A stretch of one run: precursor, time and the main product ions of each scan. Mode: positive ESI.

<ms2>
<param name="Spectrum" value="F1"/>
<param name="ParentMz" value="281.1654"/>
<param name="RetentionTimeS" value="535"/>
<Mz>121.0283 122.0326 123.0351 149.0227 150.0263 151.0279 152.0309 161.0376 180.9789 205.0854 206.0894 207.0911 281.1654</Mz>
<rel>6 3 5 56 79 100 2 3 2 4 6 14 14</rel>
</ms2>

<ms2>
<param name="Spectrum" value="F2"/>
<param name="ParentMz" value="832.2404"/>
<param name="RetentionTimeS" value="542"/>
<Mz>147.0642 184.0723 207.0326 221.0844 239.0956 266.9988 281.0513 295.1042 299.0629 326.9667 341.0160 355.0694 359.0287 369.1225 400.9821 415.0368 429.0888 489.0545 503.1095 577.1271 649.5167 773.5085 815.2158 832.2404</Mz>
<rel>1 4 1 5 1 2 7 1 2 1 2 27 1 1 1 4 5 1 4 2 4 4 2 100</rel>
</ms2>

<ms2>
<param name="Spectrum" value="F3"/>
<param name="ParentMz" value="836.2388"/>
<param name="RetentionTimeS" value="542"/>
<Mz>184.0724 281.0498 355.0695 356.0685 357.0660 358.0646 359.0710 505.1070 653.6018 776.5969 777.5963 777.6707 833.9039 836.2375</Mz>
<rel>83 4 7 4 7 4 2 5 11 3 18 3 3 100</rel>
</ms2>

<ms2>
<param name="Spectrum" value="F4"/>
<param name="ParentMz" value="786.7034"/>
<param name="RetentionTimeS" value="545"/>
<Mz>88.1130 184.0723 685.5492 699.5898 786.6956</Mz>
<rel>6 100 10 3 43</rel>
</ms2>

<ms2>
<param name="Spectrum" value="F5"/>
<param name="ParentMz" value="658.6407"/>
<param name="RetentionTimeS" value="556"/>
<Mz>360.3515 640.6276 658.6445</Mz>
<rel>18 100 13</rel>
</ms2>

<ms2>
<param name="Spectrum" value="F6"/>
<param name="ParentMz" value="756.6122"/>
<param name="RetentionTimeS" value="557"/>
<Mz>184.0729 337.2407 355.2517 397.2935 416.3112 696.5851 714.5988 756.6068</Mz>
<rel>1 19 6 2 1 34 1 100</rel>
</ms2>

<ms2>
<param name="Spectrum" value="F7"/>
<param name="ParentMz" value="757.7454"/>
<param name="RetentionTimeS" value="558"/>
<Mz>100.1125 184.0730 337.2406 338.2451 355.2511 356.2542 397.2914 398.2980 637.5389 696.5852 697.5898 756.1168 757.7395</Mz>
<rel>12 17 31 22 7 8 4 4 3 7 100 3 72</rel>
</ms2>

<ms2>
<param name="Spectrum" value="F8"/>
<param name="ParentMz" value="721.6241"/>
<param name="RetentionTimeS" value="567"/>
<Mz>59.0624 184.0723 397.2741 451.2192 469.1979 580.5374 595.3368 704.5679 719.2922 721.6236</Mz>
<rel>10 1 2 3 1 4 2 1 1 100</rel>
</ms2>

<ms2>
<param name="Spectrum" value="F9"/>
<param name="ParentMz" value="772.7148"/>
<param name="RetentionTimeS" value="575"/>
<Mz>184.0727 516.4755 544.5100 770.1012 772.7170</Mz>
<rel>18 1 1 1 100</rel>
</ms2>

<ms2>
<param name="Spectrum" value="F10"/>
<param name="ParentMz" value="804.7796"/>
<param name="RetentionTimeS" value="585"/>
<Mz>184.0718 256.2622 266.2830 284.2941 299.2596 413.2664 414.2695 504.5117 505.4276 507.4417 509.4584 519.4434 522.5236 531.4401 533.4581 535.4714 540.5351 545.4587 547.4742 548.5382 559.4703 561.4868 563.5044 573.4844 575.5040 589.5162 601.5187 603.5335 743.6204 744.4568 744.6264 745.4783 786.7679 787.6752 802.2203 804.7800</Mz>
<rel>2 1 1 3 1 3 4 3 2 6 2 2 40 2 5 1 13 4 3 2 1 9 2 4 9 2 1 4 1 2 4 3 16 2 2 100</rel>
</ms2>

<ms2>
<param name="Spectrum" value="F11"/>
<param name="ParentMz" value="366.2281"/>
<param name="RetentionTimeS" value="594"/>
<Mz>88.0768 88.1127 279.0982 366.2279</Mz>
<rel>14 100 3 4</rel>
</ms2>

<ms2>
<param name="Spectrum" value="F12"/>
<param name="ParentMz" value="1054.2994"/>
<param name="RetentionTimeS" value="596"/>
<Mz>184.0720 221.0818 239.0918 281.0510 295.1024 299.0613 341.0167 355.0692 369.1247 415.0387 429.0881 489.0560 503.1078 577.1184 617.4607 645.4943 899.7058 899.7523 1037.2632 1054.2976</Mz>
<rel>1 3 1 4 2 1 1 14 2 2 7 1 6 1 1 1 9 4 2 100</rel>
</ms2>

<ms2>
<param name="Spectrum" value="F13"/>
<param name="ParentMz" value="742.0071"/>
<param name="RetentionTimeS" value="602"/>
<Mz>164.0066 184.0751 576.8416 577.8511 659.9256 723.7120 739.6164 742.0078</Mz>
<rel>1 1 1 24 11 1 1 100</rel>
</ms2>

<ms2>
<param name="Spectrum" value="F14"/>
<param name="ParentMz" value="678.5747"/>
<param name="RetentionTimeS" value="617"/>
<Mz>135.1157 147.1174 175.1490 177.1117 205.1906 299.1918 367.3361 369.3509 661.5534 661.6922 667.5411 678.5808</Mz>
<rel>3 4 3 2 3 6 12 100 26 6 10 55</rel>
</ms2>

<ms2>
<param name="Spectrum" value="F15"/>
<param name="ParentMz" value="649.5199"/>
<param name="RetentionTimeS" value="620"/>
<Mz>95.0834 131.0906 161.1317 173.1310 311.2344 339.2890 339.3107 562.3965 617.6217 631.6299 649.5157</Mz>
<rel>1 1 1 1 1 2 1 1 1 2 100</rel>
</ms2>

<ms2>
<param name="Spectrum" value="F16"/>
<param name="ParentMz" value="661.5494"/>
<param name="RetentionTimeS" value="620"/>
<Mz>223.1324 293.2077 367.3269 369.3462 601.8094 629.6204 643.6733 661.5521</Mz>
<rel>1 18 1 3 1 1 1 100</rel>
</ms2>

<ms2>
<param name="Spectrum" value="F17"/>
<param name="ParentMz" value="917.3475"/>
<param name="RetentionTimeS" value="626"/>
<Mz>611.8792 612.8842 613.8905 614.8938 914.3812 917.3433</Mz>
<rel>19 97 73 12 2 100</rel>
</ms2>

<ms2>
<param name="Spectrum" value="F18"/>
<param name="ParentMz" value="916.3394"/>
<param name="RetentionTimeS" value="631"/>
<Mz>601.5149 610.8715 611.8784 612.8850 613.8907 614.8915 617.5438 905.7518 916.3390</Mz>
<rel>1 4 45 41 15 1 1 6 100</rel>
</ms2>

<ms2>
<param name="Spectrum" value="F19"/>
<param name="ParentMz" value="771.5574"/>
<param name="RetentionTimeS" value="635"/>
<Mz>135.1173 161.1329 175.1468 184.0714 205.1927 259.2425 342.0944 343.1936 361.2043 369.3518 403.2150 771.5587</Mz>
<rel>1 2 1 2 1 1 1 59 1 21 2 100</rel>
</ms2>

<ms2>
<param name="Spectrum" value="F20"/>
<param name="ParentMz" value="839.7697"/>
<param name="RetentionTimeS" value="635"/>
<Mz>537.4883 538.4907 551.5036 552.5066 557.5103 565.5194 566.5225 577.5189 579.5321 580.5375 583.5272 593.5529 594.5563</Mz>
<rel>20 36 23 46 4 49 100 5 15 32 6 3 3</rel>
</ms2>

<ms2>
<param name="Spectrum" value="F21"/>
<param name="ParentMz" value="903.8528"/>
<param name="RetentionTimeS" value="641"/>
<Mz>265.2516 339.2882 601.5164 602.5209 603.5329 604.5363 605.5477 606.5519 885.8802 886.7924</Mz>
<rel>2 3 20 41 56 100 19 34 3 11</rel>
</ms2>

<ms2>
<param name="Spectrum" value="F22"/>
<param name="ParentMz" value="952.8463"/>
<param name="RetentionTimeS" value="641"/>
<Mz>311.2362 313.2551 341.3056 601.5195 603.5308 605.5485 607.5636 621.2843 623.4984 625.5081 627.5314 651.5324 653.5482 870.7489 875.5846 905.6547 907.7634 935.8098 949.8074</Mz>
<rel>3 3 4 2 4 33 41 3 6 6 7 32 18 2 3 2 100 15 3</rel>
</ms2>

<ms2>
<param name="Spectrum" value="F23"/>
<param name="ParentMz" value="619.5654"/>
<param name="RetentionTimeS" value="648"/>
<Mz>95.0874 250.2522 251.2548 252.2674 253.2695 264.2679 265.2715 268.2627 282.2791 283.2816 525.8955 542.9260 559.9463 589.6110 601.6091 619.5649</Mz>
<rel>1 2 2 1 1 12 11 1 2 2 1 1 1 1 4 100</rel>
</ms2>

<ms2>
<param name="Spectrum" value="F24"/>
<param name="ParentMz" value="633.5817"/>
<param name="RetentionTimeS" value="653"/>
<Mz>123.1169 252.2675 253.2701 264.2676 265.2711 282.2779 283.2824 603.6241 615.6246 631.5435 633.5800</Mz>
<rel>1 1 1 11 9 2 1 1 3 1 100</rel>
</ms2>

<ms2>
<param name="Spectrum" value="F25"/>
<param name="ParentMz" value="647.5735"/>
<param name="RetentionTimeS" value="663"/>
<Mz>109.1017 264.2688 265.2735 278.2778 279.2282 279.2486 369.3464 487.8412 527.9082 605.6602</Mz>
<rel>42 99 88 90 89 45 26 60 62 100</rel>
</ms2>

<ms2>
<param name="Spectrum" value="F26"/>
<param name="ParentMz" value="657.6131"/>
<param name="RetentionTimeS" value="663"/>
<Mz>135.1152 147.1167 149.1308 161.1331 175.1476 201.1604 203.1804 243.2134 244.2116 247.2469 260.2441 273.2549 287.2719 289.2701 369.3510 370.3539 657.6137</Mz>
<rel>1 2 1 2 2 1 1 1 1 1 1 1 1 13 31 36 100</rel>
</ms2>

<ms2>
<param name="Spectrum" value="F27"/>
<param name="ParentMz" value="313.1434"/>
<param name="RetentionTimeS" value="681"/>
<Mz>62.9841 65.0386 91.0555 105.0283 121.0288 135.1227 149.0236 161.1338 205.0862 210.9288 226.9876 231.2110 239.0679 252.9969 253.2175 269.0363 313.1467</Mz>
<rel>2 3 64 9 4 2 100 4 16 4 5 3 4 4 3 9 10</rel>
</ms2>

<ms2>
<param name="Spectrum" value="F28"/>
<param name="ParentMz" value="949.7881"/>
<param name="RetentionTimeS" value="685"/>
<Mz>301.2123 536.4753 550.4879 564.5103 566.5291 577.5181 578.5226 579.5311 580.5418 606.5549 647.6017 648.6017 649.6118 650.6190 663.6354 664.6440 667.5432 669.5582 675.6296 676.6279 677.6430 678.6522 690.6484 949.7990</Mz>
<rel>1 1 1 1 1 5 7 1 1 2 1 3 6 10 1 1 6 28 4 8 2 2 1 100</rel>
</ms2>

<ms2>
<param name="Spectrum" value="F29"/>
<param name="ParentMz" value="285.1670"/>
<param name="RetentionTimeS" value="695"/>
<Mz>59.0622 88.1156 98.9734 104.9933 109.0992 120.9678 155.0298 164.9631 165.0044 165.0375 165.9625 173.0424 181.0153 183.0145 201.1213 202.9478 203.1016 212.1434 225.0520 225.0701 225.1499 226.9956 229.0994 229.1138 242.0756 243.1945 285.1676</Mz>
<rel>1 3 2 5 1 1 16 1 13 3 2 10 2 3 2 2 7 3 3 4 3 4 11 2 3 4 100</rel>
</ms2>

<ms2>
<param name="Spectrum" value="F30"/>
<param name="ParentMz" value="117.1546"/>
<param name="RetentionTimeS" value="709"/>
<Mz>58.0669 59.0698 72.0821 73.0845 74.0979 75.1010 86.0970 98.9772</Mz>
<rel>6 6 4 6 62 100 4 4</rel>
</ms2>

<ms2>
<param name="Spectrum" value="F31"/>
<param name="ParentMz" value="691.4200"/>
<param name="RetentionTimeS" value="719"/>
<Mz>301.1402 413.2652 691.4198</Mz>
<rel>34 100 36</rel>
</ms2>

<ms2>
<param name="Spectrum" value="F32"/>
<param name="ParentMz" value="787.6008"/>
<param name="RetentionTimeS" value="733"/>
<Mz>184.0726 185.0762 397.2928 727.4813 785.1185 787.6030</Mz>
<rel>22 3 1 2 1 100</rel>
</ms2>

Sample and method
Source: Ovis aries
Study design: Pregnant sheep were exposed to three doses of bisphenol A (BPA) during gestation, and plasma lipid profiles were compared with untreated controls. The aim is to test whether gestational BPA exposure alters circulating free fatty acids and causes dyslipidemia.
Sample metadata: material: plasma; treatment: gestational BPA; dose: high
Dataset: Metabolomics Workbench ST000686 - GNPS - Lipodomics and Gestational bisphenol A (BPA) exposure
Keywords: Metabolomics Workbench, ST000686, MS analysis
